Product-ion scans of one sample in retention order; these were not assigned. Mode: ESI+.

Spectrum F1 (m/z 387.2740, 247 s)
178.1206 18
205.1310 100
206.1347 12

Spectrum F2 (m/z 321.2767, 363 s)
127.0740 6
139.0739 12
149.0099 3
209.1507 100
210.1534 17
321.2804 13

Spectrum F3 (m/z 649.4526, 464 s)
184.0750 5
337.1029 16
649.4501 100

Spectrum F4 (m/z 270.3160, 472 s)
131.0007 5
149.0120 17
270.3152 100

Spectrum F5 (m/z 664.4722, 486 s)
184.0732 11
622.0278 89
623.0232 9
664.4677 100

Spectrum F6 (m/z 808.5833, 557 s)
146.9817 11
184.0739 100
185.0792 3
603.5356 3
625.5143 7
626.5190 3
749.5084 8
808.5841 12

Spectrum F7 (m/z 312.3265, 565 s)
88.0766 8
149.0616 12
243.1034 4
310.3037 4
312.3259 100

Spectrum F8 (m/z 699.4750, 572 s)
117.0913 8
263.2333 6
577.5214 5
599.5060 17
600.5063 9
603.5341 14
699.4755 100

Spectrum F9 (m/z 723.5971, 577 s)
184.0731 9
551.4998 19
552.5072 6
579.5335 8
723.5997 100

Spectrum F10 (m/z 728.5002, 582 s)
117.0921 6
148.9982 4
184.0737 36
591.5737 12
603.5390 5
728.4959 100

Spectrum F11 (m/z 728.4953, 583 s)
117.0902 5
184.0731 31
447.2984 4
505.3334 3
591.5728 12
603.5377 4
604.5323 4
725.5018 3
728.4982 100

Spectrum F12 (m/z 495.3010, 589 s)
494.5667 100
495.3028 15
495.5107 3
495.5678 38

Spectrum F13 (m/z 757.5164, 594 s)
184.0737 100
185.0765 4
757.5174 13

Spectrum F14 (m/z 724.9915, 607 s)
148.9969 34
306.2776 30
313.2758 29
551.5007 100
591.3667 26
603.5378 40

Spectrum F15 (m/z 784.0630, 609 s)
184.0738 100
185.0772 4

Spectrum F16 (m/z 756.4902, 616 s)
184.0735 100
185.0785 5
756.4896 18

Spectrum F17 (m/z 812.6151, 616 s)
146.9828 4
184.0742 100
185.0785 3
809.5806 3
810.5967 4
812.6217 9

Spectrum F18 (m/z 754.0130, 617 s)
87.0471 15
148.9990 23
184.0738 100
306.2820 12
337.1149 16
341.3037 28
578.5226 22
603.5269 14
626.5292 14
751.5224 36

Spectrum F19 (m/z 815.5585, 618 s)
117.0926 3
184.0739 100
185.0757 7
186.1258 4
337.1063 7
447.2926 4
812.6177 11
813.6227 7
815.5598 81

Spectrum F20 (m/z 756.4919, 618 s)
184.0737 100
185.0764 4
756.4898 19

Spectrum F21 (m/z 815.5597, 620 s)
184.0737 100
185.0781 8
337.1048 8
447.2974 3
563.3763 4
737.5067 5
812.6171 9
813.6189 10
815.5575 98

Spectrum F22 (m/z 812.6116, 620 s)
146.9825 9
184.0740 100
185.0767 7
337.1038 5
389.2522 5
563.3832 4
627.5338 4
809.5822 4
810.5978 8
812.6138 14

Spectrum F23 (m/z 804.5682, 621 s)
117.0916 12
146.9822 10
175.1342 8
184.0738 100
389.2523 11
447.2920 8
505.3358 13
563.3709 10
679.4663 7
801.6283 11

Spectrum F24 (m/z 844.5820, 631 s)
175.1326 3
186.1228 3
447.2935 3
505.3418 6
621.4215 3
679.4577 3
680.4655 3
737.5079 3
795.5341 3
844.5798 100

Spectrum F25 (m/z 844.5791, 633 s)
115.0752 3
117.0905 3
157.1049 3
175.1310 3
389.2517 4
447.2951 6
505.3334 5
679.4620 3
795.5294 2
844.5803 100

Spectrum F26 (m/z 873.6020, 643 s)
117.0917 4
175.1331 4
389.2523 3
447.2906 3
505.3301 3
563.3757 4
576.5038 3
737.5053 3
853.5989 3
873.6025 100

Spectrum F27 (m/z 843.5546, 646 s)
87.0461 3
157.1218 5
200.1242 4
258.1655 3
417.2465 4
475.2844 4
533.3412 3
591.3719 3
765.4981 4
843.5540 100

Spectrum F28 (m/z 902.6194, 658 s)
157.1253 5
186.1222 3
389.2516 3
447.2943 3
505.3369 4
563.3743 3
621.4161 3
679.4666 3
737.5031 3
902.6218 100

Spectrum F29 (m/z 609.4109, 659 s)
117.0891 7
313.1956 5
467.3085 6
505.3388 5
609.4119 100

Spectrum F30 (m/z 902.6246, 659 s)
186.1228 2
389.2492 3
505.3297 2
563.3695 3
603.5295 3
621.4158 5
679.4551 4
737.4988 4
900.6393 3
902.6231 100

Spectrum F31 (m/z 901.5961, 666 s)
200.1227 4
417.2526 5
475.2882 4
533.3315 7
591.3725 4
649.4142 4
650.4166 4
823.5414 8
899.6187 5
901.5969 100

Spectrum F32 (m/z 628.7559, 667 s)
409.7792 7
563.3713 5
585.5284 6
625.3970 6
628.7595 100

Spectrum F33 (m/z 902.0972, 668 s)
157.1241 3
200.1216 4
203.1282 4
475.2917 3
533.3309 4
591.3696 6
649.4085 5
708.4623 3
899.1018 4
902.0992 100

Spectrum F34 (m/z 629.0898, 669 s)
175.1343 3
380.2467 4
389.2509 6
409.2693 2
438.2901 4
438.7906 3
505.3339 3
563.3773 3
621.4134 4
629.0944 100

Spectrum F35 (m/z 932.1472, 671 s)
157.1037 5
186.1248 5
563.3788 4
603.5306 8
604.5386 4
621.4196 4
737.5027 4
795.5408 7
930.6160 14
932.1428 100

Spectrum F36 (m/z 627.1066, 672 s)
409.2613 7
438.2901 9
438.7848 6
447.2906 10
467.8090 9
563.3737 6
621.4199 9
623.0374 10
624.0329 100
625.0395 17

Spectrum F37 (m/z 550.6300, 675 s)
160.0764 5
550.6293 100

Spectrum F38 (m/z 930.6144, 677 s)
87.0457 8
475.2874 6
591.3793 6
603.5341 8
649.4074 5
707.4482 4
765.4878 4
928.1401 5
928.6488 5
930.6161 100

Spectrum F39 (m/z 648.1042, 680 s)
312.1872 9
337.1073 13
621.4150 10
648.1091 100

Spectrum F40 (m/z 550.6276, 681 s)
550.6305 100

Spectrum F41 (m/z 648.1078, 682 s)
337.1035 9
338.1090 6
380.2507 4
389.2452 3
409.2612 5
447.2950 4
467.3099 4
621.4137 4
648.1050 100

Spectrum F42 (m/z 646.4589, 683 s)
117.0886 59
337.1043 100
351.2168 86
409.2723 96
438.2808 60
447.3015 88
505.3330 90
621.4177 85

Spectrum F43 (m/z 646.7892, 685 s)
313.2027 58
337.1029 70
389.2473 67
409.2684 94
438.2908 100
447.2925 70
481.3118 43
496.3246 42
505.3277 70
621.4221 82

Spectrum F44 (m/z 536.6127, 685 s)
265.2585 5
282.2781 17
299.2986 6
534.6013 5
536.6130 100

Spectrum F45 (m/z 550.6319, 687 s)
550.6301 100

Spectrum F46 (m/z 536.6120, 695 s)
280.2629 6
282.2836 13
283.2852 14
299.3046 6
536.6147 100

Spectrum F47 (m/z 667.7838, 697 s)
417.2484 5
447.2944 7
476.2831 5
505.3383 5
651.7846 8
667.7880 100

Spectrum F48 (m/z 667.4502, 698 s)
380.2443 3
389.2545 4
409.2789 3
423.2663 3
438.2872 4
447.2922 3
496.3459 3
667.4479 100

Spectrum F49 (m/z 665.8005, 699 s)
87.0473 58
389.2531 97
423.2619 73
438.2807 58
467.3019 63
475.2866 74
496.3327 73
621.4122 100
651.4308 55
663.4581 91

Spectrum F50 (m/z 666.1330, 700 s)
157.1048 92
409.2692 59
447.2969 63
481.2961 60
533.3409 71
563.3693 100
612.9103 62
621.4229 91
651.7783 59
663.4417 61

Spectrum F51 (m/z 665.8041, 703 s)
117.0916 69
157.1059 66
233.1746 49
409.2604 56
438.2952 63
447.2925 100
467.3125 59
505.3449 50
621.4190 52
651.4335 52

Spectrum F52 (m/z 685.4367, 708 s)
609.3979 1
685.4371 100

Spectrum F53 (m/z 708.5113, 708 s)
439.2068 14
495.2675 60
496.2685 20
551.3288 94
552.3332 36
607.3914 100
608.3937 41
663.4545 91
664.4570 52
665.4602 10

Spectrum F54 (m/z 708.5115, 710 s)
439.1993 14
495.2660 76
496.2690 28
551.3306 95
552.3342 39
607.3909 100
608.3943 39
663.4526 78
664.4557 46
665.4583 11

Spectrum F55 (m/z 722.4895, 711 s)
149.0010 5
495.2664 11
551.3270 15
552.3276 6
607.4032 12
663.4562 10
664.4648 8
685.4378 100
686.4390 25
687.4470 5

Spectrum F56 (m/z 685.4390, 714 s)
117.0918 5
394.2442 6
467.3056 5
649.4146 6
670.7748 6
685.4388 100

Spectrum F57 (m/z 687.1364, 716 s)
389.2491 6
467.3118 4
679.4655 6
685.4355 61
687.1335 100

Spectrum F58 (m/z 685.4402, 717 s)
438.2978 6
525.8514 6
526.8533 6
533.3210 6
563.3854 6
683.4384 9
685.4362 100

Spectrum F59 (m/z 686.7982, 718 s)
438.7971 4
447.2997 5
496.3282 5
505.3407 5
671.0977 4
683.4457 5
686.7977 100

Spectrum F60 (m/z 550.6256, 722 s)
298.3437 4
550.6297 100

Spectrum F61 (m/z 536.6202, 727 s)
281.2904 7
282.2794 63
283.2812 12
299.3034 8
534.5580 5
536.6130 100

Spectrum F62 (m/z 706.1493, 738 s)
409.2686 6
438.2809 6
447.2853 6
467.8038 6
505.3363 7
551.3299 7
706.1475 100

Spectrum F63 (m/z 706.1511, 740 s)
313.2025 4
409.2623 5
438.2856 5
467.3084 4
706.1475 100

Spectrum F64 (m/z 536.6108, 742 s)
281.2923 5
282.2816 27
283.2822 7
534.5976 5
536.6152 100

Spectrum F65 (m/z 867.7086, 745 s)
263.2324 3
293.2099 11
313.2695 3
575.5026 7
587.4700 3
590.4874 3
597.4843 5
611.4662 9
613.4758 6
867.7061 100

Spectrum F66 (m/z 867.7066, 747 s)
293.2091 15
573.4841 6
575.5065 8
576.5050 5
587.4735 4
589.4760 4
611.4636 10
613.4830 6
614.4777 4
867.7057 100

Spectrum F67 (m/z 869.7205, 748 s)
293.2087 13
575.5092 4
587.4625 4
589.4858 4
597.4860 4
611.4669 9
612.4750 4
613.4781 4
867.7076 100
869.7191 93

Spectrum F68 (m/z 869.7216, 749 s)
293.2112 9
575.5044 4
576.5042 3
589.4898 3
597.4863 4
611.4671 6
612.4706 3
613.4820 6
867.7057 80
869.7192 100

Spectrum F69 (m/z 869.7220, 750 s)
293.2083 10
295.2196 4
575.5062 4
576.5061 3
589.4825 3
597.4869 5
611.4686 7
613.4781 7
867.7042 74
869.7198 100

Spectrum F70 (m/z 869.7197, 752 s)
293.2090 7
575.5055 4
576.5023 3
587.4711 4
589.4818 3
597.4868 5
611.4645 5
613.4761 6
867.7050 57
869.7220 100

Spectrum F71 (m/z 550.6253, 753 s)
254.2854 4
550.6304 100

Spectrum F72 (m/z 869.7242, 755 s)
293.2087 4
295.2256 4
575.5034 3
589.4681 3
597.4861 3
598.4896 2
613.4822 6
614.4787 3
867.7047 35
869.7210 100

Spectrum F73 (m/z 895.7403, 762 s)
293.2095 3
573.4978 3
613.4846 6
614.4648 3
615.4942 3
616.4879 3
893.5693 3
893.7213 36
895.7347 100

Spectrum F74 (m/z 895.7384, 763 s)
293.2134 3
295.2243 3
591.4848 2
613.4834 5
615.4939 2
623.5016 3
893.7196 31
895.7364 100

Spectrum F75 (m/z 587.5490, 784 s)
587.4218 1
587.5493 100

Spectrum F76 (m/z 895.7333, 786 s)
301.2115 1
319.2236 7
573.4929 1
577.5276 2
599.5056 2
613.4759 4
639.4946 4
640.4993 1
893.7236 5
895.7358 100

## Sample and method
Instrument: maXis
Study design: Untargeted LC-MS/MS metabolomics of a plate of diverse complex food samples from the Global FoodOmics project. Each run is a different food item extracted with ethanol; no treatment comparison is designed.
Run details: method: C18 RP-UHPLC, positive polarity, maXis Impact; run type: blank
Data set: GFOP - Food - Plate9 complex
MassIVE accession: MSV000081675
